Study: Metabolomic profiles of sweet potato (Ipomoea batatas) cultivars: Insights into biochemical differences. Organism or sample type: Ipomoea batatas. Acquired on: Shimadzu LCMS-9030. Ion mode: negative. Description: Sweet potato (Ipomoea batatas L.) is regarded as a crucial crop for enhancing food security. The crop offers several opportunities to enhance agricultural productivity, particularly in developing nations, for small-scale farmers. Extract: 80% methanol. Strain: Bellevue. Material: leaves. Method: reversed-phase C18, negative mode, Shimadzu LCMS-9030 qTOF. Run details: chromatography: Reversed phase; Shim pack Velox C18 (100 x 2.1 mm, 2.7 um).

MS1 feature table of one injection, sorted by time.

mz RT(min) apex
364.8757 0.55 1.1e3
164.9348 0.55 1.1e3
357.9219 0.55 9.8e2
279.9166 0.55 9.5e2
728.7430 0.55 9.1e2
608.8054 0.55 2.5e3
446.8396 0.55 2.5e3
362.8781 0.55 1.9e3
448.8382 0.55 1.6e3
614.7634 0.55 1.6e3
336.1306 0.55 1.4e3
530.8022 0.55 1.2e3
444.8787 0.55 1.2e3
616.7607 0.55 1.1e3
694.7683 0.55 1.1e3
730.7436 0.55 1.1e3
552.9527 0.55 9.5e2
532.8005 0.55 9.3e2
382.1361 0.56 2.9e3
416.8202 0.56 1.6e3
430.8523 0.56 1.5e3
692.7669 0.56 1.3e3
468.9924 0.56 1.0e3
250.8941 0.56 9.1e2
700.7253 0.56 9.1e2
332.8594 0.56 1.7e3
494.8247 0.56 1.4e3
319.0536 0.56 1.0e3
500.7821 0.56 9.7e2
598.7791 0.56 8.9e2
128.9593 0.56 2.7e3
401.0169 0.56 2.2e3
402.8324 0.56 1.6e3
148.9495 0.56 1.1e3
318.8708 0.56 1.0e3
380.8451 0.56 9.9e2
296.8828 0.57 2.0e3
400.8339 0.57 1.8e3
286.8542 0.57 1.3e3
302.8395 0.57 1.1e3
232.9108 0.57 1.0e3
427.8534 0.57 9.9e2
462.1557 0.57 2.3e3
545.1140 0.57 2.2e3
145.9494 0.58 1.1e3
415.1464 0.58 3.8e3
342.9920 0.58 9.0e2
275.0174 0.59 3.0e3
299.0987 0.59 2.5e3
253.0927 0.59 1.9e3
390.9886 0.59 9.9e2
461.0473 0.59 3.7e3
453.1190 0.60 2.8e3
446.1520 0.60 1.7e3
395.0604 0.60 1.4e3
451.0188 0.60 1.3e3
264.9883 0.60 1.7e3
486.2202 0.60 1.4e3
365.0497 0.60 1.2e3
242.0516 0.60 9.1e2
161.0453 0.60 2.7e3
447.1359 0.60 2.1e3
401.1311 0.60 1.9e3
477.1475 0.60 1.5e3
289.0694 0.60 1.4e3
135.0296 0.60 1.1e3
365.0746 0.61 2.6e3
437.0713 0.61 1.5e3
415.0421 0.61 1.4e3
452.1269 0.61 1.1e3
488.1632 0.61 1.0e3
146.0455 0.61 1.4e3
478.0376 0.61 9.5e2
267.0723 0.62 1.6e3
193.0610 0.62 2.3e3
458.9964 0.62 9.2e2
326.9812 0.62 9.1e2
549.1687 0.62 1.6e3
507.1571 0.62 1.6e3
208.0539 0.62 9.6e2
445.1211 0.62 9.5e2
453.1041 0.63 3.5e3
475.1313 0.63 2.5e3
254.0518 0.63 1.8e3
435.1262 0.63 1.3e3
245.0431 0.63 1.1e3
601.1762 0.63 1.1e3
165.0403 0.63 2.8e3
607.1059 0.63 9.1e2
421.0399 0.63 3.9e3
195.0509 0.64 2.1e3
645.0254 0.64 9.2e2
391.1061 0.64 3.4e3
400.9535 0.64 1.4e3
191.1344 0.64 1.0e3
289.0311 0.64 9.2e2
191.1383 0.64 1.2e3
329.9278 0.64 1.0e3
571.0933 0.65 2.2e3
142.9985 0.65 9.0e2
